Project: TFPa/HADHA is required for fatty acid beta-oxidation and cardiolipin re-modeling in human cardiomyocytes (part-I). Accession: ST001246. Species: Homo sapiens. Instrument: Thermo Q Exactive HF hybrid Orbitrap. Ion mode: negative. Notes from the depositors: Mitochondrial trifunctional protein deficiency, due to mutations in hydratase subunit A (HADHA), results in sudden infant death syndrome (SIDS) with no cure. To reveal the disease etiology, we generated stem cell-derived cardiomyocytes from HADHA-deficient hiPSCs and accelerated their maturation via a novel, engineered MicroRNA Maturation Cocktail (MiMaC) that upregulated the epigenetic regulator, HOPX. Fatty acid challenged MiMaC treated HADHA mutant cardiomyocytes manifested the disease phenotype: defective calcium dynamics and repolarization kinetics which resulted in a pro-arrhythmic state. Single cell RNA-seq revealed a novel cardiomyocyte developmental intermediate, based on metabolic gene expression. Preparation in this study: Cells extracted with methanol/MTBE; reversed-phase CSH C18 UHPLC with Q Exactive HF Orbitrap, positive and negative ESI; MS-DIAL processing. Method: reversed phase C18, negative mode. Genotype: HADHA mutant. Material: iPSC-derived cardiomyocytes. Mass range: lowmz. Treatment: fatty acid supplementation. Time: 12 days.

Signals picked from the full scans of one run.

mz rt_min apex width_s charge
897.5873 4.75 4.6e6 3 1
485.2732 4.75 2.3e6 4 1
101.5098 4.75 1.7e6 3 -
367.2440 4.76 7.8e6 4 1
116.9273 4.76 2.2e6 4 -
158.9745 4.76 5.4e6 7 -
100.9324 4.76 3.9e6 1 -
776.5469 4.77 4.3e6 5 1
100.9324 4.78 3.1e6 2 -
491.3597 4.79 2.6e6 3 1
887.5670 4.84 4.2e7 4 1
913.5826 4.84 1.4e7 4 1
826.5620 4.84 6.5e6 5 1
840.5767 4.84 4.0e7 5 1
746.5142 4.84 2.8e6 9 1
763.5982 4.84 1.6e6 5 1
790.5620 4.88 1.5e7 9 1
788.5243 4.88 2.2e6 4 1
838.5614 4.91 5.8e7 5 1
866.5929 4.91 1.6e7 4 1
852.5772 4.91 2.9e6 4 1
762.5303 4.92 4.5e6 4 1
816.5774 4.93 3.5e7 4 1
863.5666 4.93 1.7e7 4 1
802.5617 4.93 6.1e6 4 1
594.5108 4.94 2.1e6 4 1
738.5093 4.96 1.2e7 4 1
367.3581 4.97 1.7e6 4 1
788.5460 4.99 5.3e7 11 1
828.5775 4.99 2.7e6 4 1
842.5928 5.00 1.4e7 4 1
749.5349 5.02 6.5e7 5 1
764.5247 5.05 3.4e7 4 1
746.5143 5.07 5.9e6 5 1
714.5089 5.07 3.5e6 5 -
775.5506 5.08 9.2e6 5 1
824.5825 5.09 1.1e7 4 1
810.5671 5.09 2.3e6 4 1
842.5928 5.10 1.3e7 3 1
445.3689 5.10 3.9e6 3 1
828.5772 5.10 3.1e6 3 1
429.3739 5.10 3.0e6 3 1
804.5770 5.10 1.7e6 3 1
715.5124 5.10 1.6e6 5 -
838.5612 5.11 5.9e6 8 1
814.5616 5.11 5.6e6 9 1
158.9745 5.11 4.5e6 4 1
100.9324 5.11 3.2e6 5 -
134.8935 5.11 2.6e6 3 -
802.5619 5.11 2.1e6 3 1
773.5332 5.11 2.1e6 4 1
740.5250 5.14 9.5e6 4 1
850.5982 5.14 4.4e6 4 1
491.3597 5.14 4.4e6 8 1
772.5300 5.14 4.2e6 4 -
377.2729 5.14 2.6e6 16 1
868.6088 5.15 3.5e6 4 1
826.5985 5.18 3.8e6 3 1
800.5827 5.19 1.6e6 3 1
158.9745 5.23 3.0e6 12 -
852.6136 5.24 2.8e6 3 1
775.5975 5.24 1.5e6 4 1
722.5141 5.25 1.8e8 4 1
789.6139 5.25 1.0e7 4 1
915.5982 5.25 4.9e6 4 1
180.6284 5.25 2.0e6 4 2
868.6085 5.27 5.6e6 4 1
772.5514 5.29 2.7e6 6 1
748.5296 5.33 1.7e8 3 1
792.5773 5.33 6.0e7 3 1
840.5770 5.33 3.0e7 5 -
778.5617 5.33 8.2e6 3 1
473.4001 5.33 7.0e6 3 1
842.5841 5.33 5.0e6 5 -
187.1323 5.33 1.8e6 3 -
841.5805 5.37 1.5e7 5 -
698.5140 5.39 2.1e7 3 1
774.5454 5.39 9.2e6 4 1
714.5090 5.40 2.2e6 3 1
818.5930 5.41 1.7e8 4 1
766.5404 5.41 7.5e7 3 1
804.5775 5.41 2.0e7 4 1
790.5406 5.41 1.6e7 3 1
724.5296 5.41 1.6e7 3 1
740.5250 5.41 1.1e7 3 1
204.6481 5.41 1.8e6 4 2
736.5300 5.45 1.0e7 4 1
868.6087 5.46 1.2e7 4 1
854.5930 5.46 2.1e6 3 1
792.5558 5.46 2.3e7 4 1
596.5266 5.47 5.6e7 4 1
844.6086 5.47 3.5e7 4 1
830.5932 5.47 5.4e6 5 1
572.4820 5.47 5.0e6 4 1
536.5047 5.47 3.8e6 4 1
690.5087 5.47 2.6e6 3 1
582.5109 5.50 1.9e7 4 1
574.4785 5.50 1.6e6 4 1
599.5011 5.50 3.3e6 4 1
716.5247 5.54 2.9e7 4 1
816.5775 5.57 2.9e6 8 1
622.5422 5.58 4.6e6 4 1
608.5267 5.58 1.8e6 3 1
766.5403 5.59 1.0e8 5 1
100.9323 5.61 2.4e6 2 -
792.5557 5.62 4.7e6 5 1
742.5408 5.63 2.7e7 4 1
802.5982 5.67 2.9e6 4 1
774.5455 5.69 3.9e6 4 1
750.5454 5.70 7.8e7 4 1
724.5300 5.70 9.2e6 4 1
778.5990 5.70 2.0e6 4 1
598.5423 5.70 2.0e6 4 1
100.9324 5.71 2.2e6 3 -
870.6245 5.73 4.6e6 5 1
100.9324 5.73 2.2e6 6 -
776.5613 5.76 2.2e7 4 1
804.6139 5.76 6.4e6 4 1
790.5979 5.76 1.8e6 4 1
674.5139 5.78 3.4e6 4 1
610.5422 5.81 2.8e7 4 1
596.5267 5.81 2.3e7 4 1
550.5203 5.81 2.2e6 3 1
100.9324 5.81 1.9e6 2 -
584.5266 5.81 1.5e6 3 1
586.4979 5.82 4.8e6 4 1
613.5167 5.83 7.4e6 4 1
792.5559 5.83 2.9e6 5 1
700.5297 5.86 3.3e7 5 1
158.9745 5.86 3.7e6 24 -
100.9323 5.86 2.5e6 3 -
768.5558 5.86 6.9e6 5 1
750.5453 5.87 1.3e8 5 1
776.5611 5.89 1.1e7 5 1
726.5457 5.92 1.5e7 6 1
817.6457 5.93 3.0e6 4 1
820.6091 5.96 1.3e7 4 1
806.5932 5.96 3.7e6 4 1
869.6768 5.99 1.6e6 4 1
832.6091 6.02 3.9e6 7 -
768.5562 6.04 2.3e7 5 1
794.5720 6.04 2.0e7 5 1
846.6244 6.04 1.7e7 6 1
833.6124 6.04 2.1e6 6 1
675.5214 6.08 7.3e6 4 1
872.6403 6.08 2.2e6 6 1
661.5059 6.09 3.0e6 4 1
718.5405 6.11 9.0e6 4 1
776.5613 6.11 3.5e6 4 1
610.5423 6.15 2.4e7 5 1
627.5329 6.15 6.0e6 5 1
701.5373 6.15 4.9e6 5 1
600.5137 6.15 4.7e6 5 1
687.5215 6.15 2.8e6 4 1
564.5359 6.15 2.5e6 4 1
724.5205 6.15 1.8e6 5 1
624.5580 6.16 3.7e7 4 1
752.5612 6.18 2.5e7 5 1
744.5564 6.19 4.1e7 5 1
608.5634 6.19 4.8e6 4 1
594.5476 6.20 3.0e6 4 1
100.9324 6.20 2.8e6 3 -
651.5215 6.22 4.9e6 5 1
770.5719 6.22 4.5e6 5 1
158.9745 6.22 4.0e6 20 -
637.5058 6.22 2.8e6 4 1
100.9324 6.24 2.7e6 4 -
677.5371 6.30 2.5e6 4 1
663.5216 6.31 1.8e6 4 1
778.5769 6.31 3.4e7 5 1
100.9325 6.31 2.4e6 2 -
752.5612 6.34 8.6e6 5 -
753.5647 6.37 4.4e6 5 -
491.3598 6.37 3.8e6 21 1
449.3127 6.37 1.8e6 28 1
806.6299 6.37 1.8e6 3 1
702.5454 6.42 4.8e6 4 1
780.5925 6.44 3.0e6 4 1
158.9745 6.46 4.1e6 5 1
100.9324 6.46 2.8e6 13 -
728.5613 6.47 1.8e7 5 1
796.5876 6.52 1.3e7 5 1
804.5928 6.55 1.7e6 5 1
871.6927 6.56 1.8e7 5 1
857.6769 6.56 5.8e6 6 1
659.5267 6.56 2.2e6 4 1
754.5768 6.57 5.3e6 5 1
703.5528 6.57 2.0e6 7 1
845.6768 6.60 7.6e6 4 1
831.6612 6.60 2.8e6 5 1
100.9324 6.60 1.8e6 2 -
685.5422 6.60 1.6e6 5 1
530.4663 6.61 1.2e7 4 1
529.4629 6.63 3.2e7 4 -
158.9745 6.65 3.5e6 5 -
627.5213 6.70 6.2e6 4 1
100.9324 6.70 4.2e6 5 -
613.5057 6.70 2.0e6 4 1
639.5214 6.76 7.2e6 4 1
703.5529 6.76 2.4e7 4 1
